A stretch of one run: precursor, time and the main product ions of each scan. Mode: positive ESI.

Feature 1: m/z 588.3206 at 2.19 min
'83.088' '1.2', '100.113' '15.1', '244.997' '1.4', '321.027' '1.1', '377.092' '5.2', '433.153' '35.2', '532.263' '0.7', '535.474' '0.6', '586.444' '1.4', '588.321' '100.0'

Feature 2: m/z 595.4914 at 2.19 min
'277.217' '8.1', '279.237' '12.4', '391.359' '9.4', '401.190' '15.7', '405.377' '13.9', '535.359' '11.7', '542.469' '10.9', '559.470' '56.0', '560.474' '52.8', '577.484' '100.0'

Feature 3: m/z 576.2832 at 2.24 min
'88.077' '13.3', '195.034' '1.8', '321.025' '2.1', '321.040' '1.6', '377.090' '7.0', '433.153' '37.7', '456.162' '1.7', '489.219' '2.7', '558.465' '2.3', '576.283' '100.0'

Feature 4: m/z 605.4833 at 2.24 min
'59.064' '14.9', '195.037' '4.6', '217.018' '25.9', '351.215' '3.8', '411.043' '12.5', '485.300' '4.1', '545.209' '5.3', '547.357' '9.5', '588.430' '4.3', '605.488' '100.0'

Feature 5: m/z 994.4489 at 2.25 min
'377.093' '20.1', '433.154' '38.9', '489.215' '100.0', '506.241' '29.7', '546.349' '6.6', '865.307' '6.2', '934.307' '2.3', '977.405' '2.4', '977.452' '2.6', '994.458' '39.7'

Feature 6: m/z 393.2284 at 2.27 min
'115.074' '4.6', '136.936' '2.5', '149.025' '13.0', '195.044' '3.3', '217.013' '10.2', '292.193' '2.7', '293.185' '5.4', '311.176' '5.6', '333.285' '7.7', '376.257' '100.0'

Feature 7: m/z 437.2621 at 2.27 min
'59.063' '8.6', '256.974' '6.3', '295.191' '35.8', '313.198' '13.0', '355.212' '7.7', '355.247' '5.9', '377.199' '100.0', '391.359' '5.7', '395.212' '6.3', '419.341' '9.7'

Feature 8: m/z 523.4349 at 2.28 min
'104.108' '13.2', '184.072' '48.0', '185.067' '12.1', '405.368' '13.0', '463.182' '10.4', '469.418' '21.0', '487.411' '100.0', '505.419' '80.5', '505.473' '10.9', '523.437' '76.4'

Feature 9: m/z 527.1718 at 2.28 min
'59.062' '12.7', '133.082' '7.4', '184.076' '20.5', '185.075' '9.6', '186.085' '9.7', '187.082' '10.2', '327.203' '8.7', '328.208' '18.6', '510.396' '9.3', '527.173' '100.0'

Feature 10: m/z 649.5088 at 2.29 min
'59.063' '15.0', '393.136' '10.4', '589.395' '56.2', '591.446' '12.1', '591.471' '18.3', '607.385' '9.4', '613.449' '13.9', '631.406' '8.0', '632.457' '13.5', '649.506' '100.0'

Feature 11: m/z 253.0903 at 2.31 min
'59.063' '41.1', '88.937' '3.5', '114.953' '2.9', '116.968' '83.8', '134.978' '7.0', '152.990' '2.2', '177.027' '1.3', '195.036' '100.0', '253.089' '11.2'

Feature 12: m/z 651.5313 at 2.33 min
'59.062' '12.6', '184.072' '47.3', '185.076' '12.7', '395.072' '5.4', '457.326' '8.0', '497.339' '4.0', '593.454' '3.7', '607.395' '2.7', '633.395' '3.8', '651.526' '100.0'

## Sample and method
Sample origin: Homo sapiens
Material: fasted plasma
Clinical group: healthy control
Method: positive mode QTOF
Project: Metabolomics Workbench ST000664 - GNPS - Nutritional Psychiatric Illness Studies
